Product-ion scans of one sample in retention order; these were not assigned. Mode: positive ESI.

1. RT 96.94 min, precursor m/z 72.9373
41.0134 10
43.0537 13
44.0490 5
44.2362 4
44.9959 8
45.0336 80
45.0568 2
55.9340 100
69.1800 3
72.9363 99

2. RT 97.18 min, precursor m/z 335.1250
46.0634 6
90.9736 7
91.0555 18
91.0923 1
108.0846 6
205.9981 12
228.7979 14
279.0568 9
287.9946 6
303.2266 11
304.0078 1
317.1888 2
335.1226 100

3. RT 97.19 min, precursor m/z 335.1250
90.9755 45
176.0304 31
176.0576 4
184.8813 6
208.1146 9
226.8869 22
228.9913 4
267.0536 10
335.1218 100

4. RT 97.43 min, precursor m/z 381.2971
73.0360 18
81.0115 6
125.0589 15
146.9065 9
171.1134 17
189.0345 11
285.0135 6
308.2365 3
336.1942 2
336.9223 5
349.1468 5
349.1933 6
349.2341 19
381.2970 100

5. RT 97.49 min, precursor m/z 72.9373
41.0373 4
42.0329 18
42.9986 9
43.0177 23
43.0337 10
44.0497 100
45.0337 9
55.9344 89
70.0634 8
70.2841 3
71.0476 14
72.9369 53

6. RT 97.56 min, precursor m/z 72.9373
41.0391 16
42.0337 23
44.0122 11
44.0500 100
44.0917 4
45.0343 19
45.0533 21
55.9348 27
57.0336 11
58.0228 8
58.0652 21
60.0060 20
60.0369 4
72.9369 71

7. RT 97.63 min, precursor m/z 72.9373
42.0335 9
44.0132 13
44.0484 22
44.1778 2
45.0324 31
45.1494 1
55.0521 3
55.9340 47
55.9876 1
57.0516 4
58.0615 11
72.9365 100

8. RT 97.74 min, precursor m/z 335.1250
47.0685 66
100.1124 87
178.0752 10
229.7974 31
239.0257 27
246.8508 11
258.9950 15
287.1098 23
318.1021 6
335.1239 100

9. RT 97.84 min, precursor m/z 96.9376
43.0160 74
55.0532 52
55.9452 100
81.0389 95

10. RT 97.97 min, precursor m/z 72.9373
41.0403 10
42.9993 17
43.0173 10
43.0526 18
44.0497 37
45.0167 2
55.9341 58
56.4913 4
58.0627 4
72.9370 100

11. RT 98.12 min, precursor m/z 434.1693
46.0652 5
71.0848 2
81.0699 4
163.0588 11
207.0692 8
220.0650 2
237.0791 100
238.0749 10
297.8340 3
385.1082 4
402.8012 5

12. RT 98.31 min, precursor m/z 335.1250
58.0381 34
89.0601 28
91.0524 37
179.1075 10
210.8414 28
219.1721 22
220.1705 23
228.9837 25
243.1000 51
273.1898 18
301.9028 11
303.1332 8
306.0681 17
335.1222 100

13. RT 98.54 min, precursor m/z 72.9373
41.0395 5
43.0169 11
43.0359 18
43.1130 2
43.2287 1
44.0491 29
45.0328 71
45.2668 2
46.0663 18
55.9336 47
57.0565 19
72.9369 100

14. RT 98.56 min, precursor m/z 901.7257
46.0655 25
226.9467 1
551.5413 1
577.5077 1
599.4842 1
607.4794 3
673.5006 2
833.6074 1
834.2364 1
845.9294 1
848.3780 1
868.4277 1
901.7248 100

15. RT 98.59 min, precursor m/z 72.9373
41.3254 3
42.0349 17
42.9994 14
44.0500 100
45.0339 68
45.3161 3
46.0660 9
55.0527 10
55.9348 67
56.2175 2
57.0533 18
70.0627 15
71.0675 15
72.9366 65

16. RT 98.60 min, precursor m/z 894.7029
202.2153 4
226.9452 3
257.1163 2
257.1396 2
477.3884 1
579.5427 2
603.5433 1
711.8306 2
758.8147 1
801.0264 2
826.6517 3
894.7018 100

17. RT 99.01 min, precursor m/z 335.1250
90.9777 27
179.0469 5
199.8999 5
217.9160 8
226.9080 5
239.8184 31
239.8858 1
258.9888 11
289.1348 6
299.2786 7
303.1549 3
308.0247 7
335.1248 100

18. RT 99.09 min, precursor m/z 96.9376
41.0377 92
53.0382 100
55.0539 100
56.0468 31
64.9756 43
67.0508 42
68.9814 68
82.0505 80

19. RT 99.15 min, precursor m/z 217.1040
55.9347 18
112.9700 21
131.1138 4
139.8632 6
155.0681 66
156.8669 19
168.8612 18
184.8626 18
217.1012 100

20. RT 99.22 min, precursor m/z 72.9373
41.0387 8
42.0341 21
44.0501 40
45.0344 66
55.9349 27
72.9369 100

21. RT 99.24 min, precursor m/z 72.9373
43.0343 4
43.0542 23
44.0134 3
44.0501 100
45.0337 54
45.0528 9
55.9343 48
72.9374 44

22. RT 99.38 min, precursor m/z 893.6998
231.2503 1
239.2474 1
334.1117 1
815.1046 1
825.8190 1
825.9619 1
826.4032 1
893.6981 100

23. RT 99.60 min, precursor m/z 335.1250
90.0196 6
228.9823 15
244.7851 21
258.9941 15
277.1717 46
335.1201 100

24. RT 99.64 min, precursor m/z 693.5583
115.1019 5
118.1206 4
226.9466 1
285.9270 2
325.2123 25
326.2171 3
369.3507 2
422.8799 2
432.8517 1
443.9028 2
489.8486 3
499.8885 4
531.2400 2
693.5574 100

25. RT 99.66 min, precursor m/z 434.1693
73.0436 5
90.9658 4
104.9906 4
133.0480 3
150.0275 3
163.0603 16
237.0773 100
238.0768 11
311.0999 4

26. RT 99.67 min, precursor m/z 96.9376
55.9442 100
56.0483 38
67.0535 45
68.9508 54

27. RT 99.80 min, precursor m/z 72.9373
41.0273 15
41.0389 53
42.0354 9
43.0193 30
44.0494 5
45.0340 61
55.0535 7
55.9358 29
55.9578 18
56.5181 6
57.0587 14
57.9331 5
58.4043 4
72.9379 100

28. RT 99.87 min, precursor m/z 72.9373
42.0303 9
44.0499 45
45.0335 40
55.9339 89
57.0576 21
70.0624 5
72.9365 100

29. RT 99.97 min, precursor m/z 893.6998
128.9313 2
226.9471 5
317.2081 1
471.5697 1
472.9000 2
517.1419 4
636.9008 3
757.8312 2
769.2689 2
824.9839 4
825.8104 2
825.9133 2
880.8094 2
893.6967 100

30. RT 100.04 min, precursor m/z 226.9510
69.0695 9
90.9766 100
100.0328 10
105.0660 2
137.0071 10
167.0176 22
197.0244 3

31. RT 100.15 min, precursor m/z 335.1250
136.9646 19
163.0734 7
169.0450 21
169.0746 2
184.8837 18
222.8602 12
240.8724 5
246.8084 5
335.1237 100

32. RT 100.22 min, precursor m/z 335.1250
99.0778 13
119.0867 13
182.9124 16
185.1308 6
191.0886 30
191.1478 1
205.1509 3
206.0385 5
228.7984 11
228.9082 10
269.0191 3
335.1237 100

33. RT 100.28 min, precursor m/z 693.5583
118.1201 2
233.1694 2
259.2364 2
301.2159 1
325.2144 10
326.2182 1
369.3530 1
421.8145 1
489.8377 1
489.8857 1
490.9478 1
600.0991 1
607.3896 1
693.5564 100

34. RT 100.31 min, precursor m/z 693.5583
123.1195 1
135.1497 1
216.9263 1
325.2112 16
326.2148 1
345.1170 1
362.9216 1
421.9020 1
482.1997 4
663.4335 1
693.5568 100

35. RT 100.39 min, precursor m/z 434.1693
57.0719 7
83.0843 7
90.9763 3
120.0883 5
163.0564 13
207.0672 4
237.0772 100
238.0749 21
276.0674 2
281.0470 3
320.8826 3
373.7888 3
385.1117 5
386.1135 2

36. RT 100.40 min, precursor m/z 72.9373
43.0177 24
44.0495 61
44.0743 2
44.9964 13
45.0324 24
45.6088 5
55.0536 28
55.9341 100
56.0454 4
58.0630 12
72.9367 73

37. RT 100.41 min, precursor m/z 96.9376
41.0385 100
42.0322 9
55.0540 21
55.9463 2

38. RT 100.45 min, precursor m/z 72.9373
42.0340 17
43.0173 9
43.0379 13
44.0500 100
44.0733 4
44.4199 2
44.5132 4
45.0338 26
45.0558 19
55.0547 18
55.9348 40
57.0580 8
72.9374 54

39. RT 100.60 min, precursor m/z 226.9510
57.0676 2
64.9758 9
70.0631 7
90.9754 100
106.9983 5
137.0044 3
152.9812 10
167.0143 21
197.0197 4

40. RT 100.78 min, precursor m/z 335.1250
46.0643 8
75.0457 16
75.0640 2
75.0811 1
142.9394 8
142.9878 1
185.8245 1
198.8841 3
252.1101 8
292.0984 8
303.1497 1
303.2223 5
320.0655 1
335.1286 100

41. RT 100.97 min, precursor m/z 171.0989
50.9541 29
51.9404 85
53.9459 54
67.9346 61
86.9393 44
86.9614 4
93.9729 58
94.0637 44
96.9383 12
97.9379 100
97.9648 7
98.9591 53
127.9855 83
128.0690 51

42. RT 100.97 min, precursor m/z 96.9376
54.0469 100
54.0758 5
55.0534 63
55.9465 35
68.9826 32

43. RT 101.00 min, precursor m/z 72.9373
41.0383 10
42.0320 3
43.0165 7
44.0493 79
45.0144 15
45.0340 46
46.0646 7
55.9345 100
55.9617 2
58.0411 9
70.0627 8
72.9363 95

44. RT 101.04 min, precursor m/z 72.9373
41.0380 3
42.0345 24
45.0341 17
55.9351 100
56.3448 2
57.0571 9
72.9375 58

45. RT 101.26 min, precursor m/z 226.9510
46.9874 5
55.0533 4
71.0857 3
83.0854 11
90.9761 100
151.0724 3
155.0016 11
166.8639 8
167.0197 21
193.0192 2
197.0243 10

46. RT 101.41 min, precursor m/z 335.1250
46.0638 16
64.9781 22
100.1130 22
100.1351 2
144.9935 30
189.0487 62
189.1061 4
215.0879 20
251.9784 28
258.9935 41
288.9978 4
309.0684 19
335.1234 100

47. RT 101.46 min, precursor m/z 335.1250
81.0689 20
88.9746 9
107.0838 17
107.1324 1
149.0226 14
165.0479 3
198.9276 6
216.1277 14
285.2559 5
285.2738 1
303.1418 2
303.2225 9
317.2044 14
335.1241 100

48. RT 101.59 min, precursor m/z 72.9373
41.0386 18
44.0501 30
44.0711 1
44.9968 5
45.0339 51
45.0529 12
55.9346 30
72.9372 100

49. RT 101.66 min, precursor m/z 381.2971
71.0839 100
88.9782 47
224.9110 44
224.9700 67
273.8725 42
311.0808 12
317.1986 35
329.0308 23
348.7008 29
349.2248 51
349.2723 2
381.2949 43

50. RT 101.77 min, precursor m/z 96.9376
41.0401 51
43.0193 3
54.0448 84
55.0521 49
55.9467 80
64.9773 100
67.0528 66
82.0407 78

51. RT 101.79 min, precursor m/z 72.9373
41.0390 37
42.6960 7
43.0174 39
43.0534 12
44.0506 69
44.0723 5
44.8050 14
45.0340 6
45.0527 29
55.9347 100
55.9554 34
57.0578 35
72.9367 99

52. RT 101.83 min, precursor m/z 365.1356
73.0375 7
74.0969 9
96.9354 16
185.0372 24
203.0457 25
243.1009 18
243.1332 1
293.0565 12
307.7549 6
319.1849 18
365.1356 100

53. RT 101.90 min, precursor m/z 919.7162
226.9513 2
243.1322 2
336.9167 1
385.1797 4
404.9000 3
524.8403 3
564.5712 2
645.4684 1
675.4041 4
784.8583 2
788.2705 3
822.8109 4
914.2011 2
919.7125 100

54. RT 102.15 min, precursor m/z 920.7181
226.9439 1
523.9505 1
602.0737 4
635.1824 1
662.6226 2
686.8582 2
824.3569 1
864.6015 2
897.9580 2
920.7177 100

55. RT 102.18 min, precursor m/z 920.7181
362.9265 1
466.8665 2
577.3782 1
716.8270 1
784.7920 1
784.9548 2
809.8964 1
852.6755 1
863.3648 4
905.1223 1
920.7163 100

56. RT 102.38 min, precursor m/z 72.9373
42.0340 28
43.0177 15
43.0327 2
45.0167 16
45.0338 65
45.3563 1
45.7150 9
55.9346 31
56.7621 12
72.9372 100

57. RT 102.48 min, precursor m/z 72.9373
41.0384 19
41.1536 5
42.0339 41
43.0180 18
43.0307 4
44.0500 100
44.0757 4
45.0341 99
45.6800 2
55.9349 93
55.9626 4
56.0494 13
56.4427 6
72.9375 68

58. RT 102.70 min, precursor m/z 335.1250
45.0336 9
64.9787 22
91.0528 18
226.8918 8
258.9799 6
287.1091 6
289.1286 12
303.1389 8
335.1268 100

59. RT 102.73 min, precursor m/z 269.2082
64.9758 100
69.0694 62
79.0551 31
83.0840 47
95.0839 98
95.1238 4
97.0625 56
97.0997 42
111.0779 27
123.0790 42
177.8720 27
192.8655 32
233.1470 20
269.2065 62

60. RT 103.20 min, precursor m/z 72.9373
42.0342 6
43.0186 1
44.0492 28
45.0335 31
45.0521 22
55.9337 38
56.0490 8
56.9337 5
58.0417 6
70.0635 8
72.9376 100

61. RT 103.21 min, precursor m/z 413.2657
57.0696 17
90.9759 6
140.9726 3
170.9987 7
189.0133 25
301.1395 41
324.2349 4
337.8184 7
338.8055 3
351.1828 11
353.8157 5
377.2064 10
381.2518 5
413.2618 100

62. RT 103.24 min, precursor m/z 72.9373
42.0332 12
42.9996 7
43.0172 3
45.0339 44
53.9394 2
55.7834 2
55.9350 56
55.9647 1
57.0563 2
71.0608 11
72.9375 100

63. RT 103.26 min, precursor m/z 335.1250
46.0661 17
83.0850 7
101.9551 34
174.0387 16
182.8351 5
192.0551 27
207.1320 16
218.9972 20
221.1769 7
259.2379 6
275.0734 9
288.0076 16
288.1253 19
335.1217 100

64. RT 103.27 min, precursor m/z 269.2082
56.0504 50
64.9772 57
69.0713 100
73.0395 73
73.9882 21
83.0834 77
90.9747 58
109.0999 6
178.9285 78
195.1738 25
226.2429 24
230.1591 28

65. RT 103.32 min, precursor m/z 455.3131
143.0816 13
165.0892 5
219.8715 6
274.7924 2
290.7856 6
307.8035 3
315.1586 7
318.9403 4
318.9952 2
319.7915 4
329.9901 6
388.1180 2
410.7933 4
455.3116 100

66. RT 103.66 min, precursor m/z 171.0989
51.9386 28
53.9474 57
54.9485 37
54.9708 3
56.9644 31
79.9519 16
84.9374 22
86.9462 100
97.9358 35
111.0892 12
126.0760 7

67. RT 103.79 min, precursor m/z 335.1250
46.0649 19
99.0411 2
189.8846 3
201.8641 3
226.8962 17
228.8966 2
245.1445 3
254.8629 10
257.8616 15
279.0648 15
279.1100 1
289.0031 15
303.2245 20
335.1251 100

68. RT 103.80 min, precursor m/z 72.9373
41.0393 39
43.0367 11
44.0497 17
45.0335 21
45.0526 6
46.2599 2
55.0527 4
55.9346 84
72.9368 100

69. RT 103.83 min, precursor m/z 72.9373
42.0334 6
44.0494 15
44.2691 1
45.0341 19
55.9345 50
56.1370 1
56.2336 1
72.9374 100

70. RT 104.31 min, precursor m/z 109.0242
44.9923 2
45.0330 5
46.9877 100
56.9920 7
59.0075 37
62.9823 8
76.9981 78
79.0123 6
82.0635 2

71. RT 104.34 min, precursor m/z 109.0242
44.9794 2
45.0322 3
46.9877 100
59.0075 38
62.9817 5
64.9786 2
76.9978 75
79.0137 9
79.0551 3
80.9408 6
90.9603 4
92.0508 3

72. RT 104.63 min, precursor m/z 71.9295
41.0384 3
43.0542 7
43.9523 5
44.0496 22
55.9348 99
55.9565 16
56.9639 4
57.0577 6
70.0655 8
71.9296 100

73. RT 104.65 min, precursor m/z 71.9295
42.0337 6
44.0500 31
55.9345 45
55.9571 32
56.0494 8
56.9347 4
57.0561 2
71.9289 100

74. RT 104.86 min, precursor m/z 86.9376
40.9696 4
42.9667 9
43.0178 2
44.9920 7
53.9396 17
55.9351 11
56.9429 11
57.9340 7
58.9393 3
69.9341 100
70.9420 70
86.9383 7

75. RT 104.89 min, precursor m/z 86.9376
42.9670 4
43.0178 6
53.9397 3
55.9349 6
56.9425 19
57.9339 10
58.9608 6
69.9345 100
70.9421 58
86.9365 4

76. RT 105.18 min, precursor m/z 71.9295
42.0339 14
44.0496 20
44.9898 2
55.9347 71
55.9575 9
56.0489 6
57.0575 5
70.0639 3
71.9297 100

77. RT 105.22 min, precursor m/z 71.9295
42.0342 12
44.0498 27
55.9345 100
55.9565 8
56.0498 4
57.0578 7
70.0657 5
71.9292 97

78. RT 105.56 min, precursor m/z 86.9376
42.9666 3
53.9396 18
55.9343 4
56.9425 30
57.9324 9
58.9412 4
69.9344 100
69.9920 5
70.9418 69
84.0440 3

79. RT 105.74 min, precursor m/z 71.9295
41.0254 2
42.0339 3
44.0504 14
55.9348 84
56.0497 4
57.0573 2
71.9292 100

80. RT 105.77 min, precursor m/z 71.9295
42.0339 6
43.0408 2
44.0490 11
55.9347 66
55.9568 7
71.9292 100

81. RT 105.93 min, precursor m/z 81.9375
55.9335 92
68.4519 93
68.4903 3
73.4693 11
79.0519 11
79.9405 100

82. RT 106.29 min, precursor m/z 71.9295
42.0339 8
44.0502 15
53.9403 2
55.0550 3
55.9347 86
55.9560 6
57.0572 7
71.9293 100

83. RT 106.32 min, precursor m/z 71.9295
42.0344 10
44.0499 11
55.0540 2
55.9347 66
55.9567 6
56.0495 7
57.0576 5
71.9293 100

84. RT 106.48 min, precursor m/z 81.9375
53.0389 93
77.9429 100

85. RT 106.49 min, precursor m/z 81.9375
53.9390 11
55.9353 100
67.0401 12
79.0534 31

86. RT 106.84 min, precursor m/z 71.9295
42.0344 23
44.0496 48
55.0545 4
55.9349 100
56.0487 13
57.0576 16
70.0654 6
71.9296 77

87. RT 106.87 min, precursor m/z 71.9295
42.0331 6
44.0503 35
55.0539 3
55.9349 84
71.9298 100

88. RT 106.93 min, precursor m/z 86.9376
40.9690 4
55.0416 8
55.9350 16
56.9428 9
69.9337 100
70.9413 46
86.9359 8

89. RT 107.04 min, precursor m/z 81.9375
54.0426 87
55.9322 29
81.9366 100

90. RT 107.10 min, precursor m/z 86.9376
42.9655 4
44.9916 9
53.9386 5
55.9342 3
56.9428 21
56.9639 2
57.9330 4
58.9383 5
69.9341 100
70.9417 92
71.0722 3

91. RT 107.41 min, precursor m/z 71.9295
41.0388 2
42.0335 5
44.0498 13
55.0535 4
55.9346 100
55.9569 14
56.0500 13
57.0567 4
70.0650 17
71.9298 74

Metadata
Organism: Homo sapiens
Acquired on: 6545 Q-TOF LC/MS
Study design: The study tests how chromatographic conditions affect compound identification in untargeted metabolomics of human samples. HILIC and reversed-phase LC were compared while varying injection volume, sample dilution, gradient length and iterative acquisition.
Project: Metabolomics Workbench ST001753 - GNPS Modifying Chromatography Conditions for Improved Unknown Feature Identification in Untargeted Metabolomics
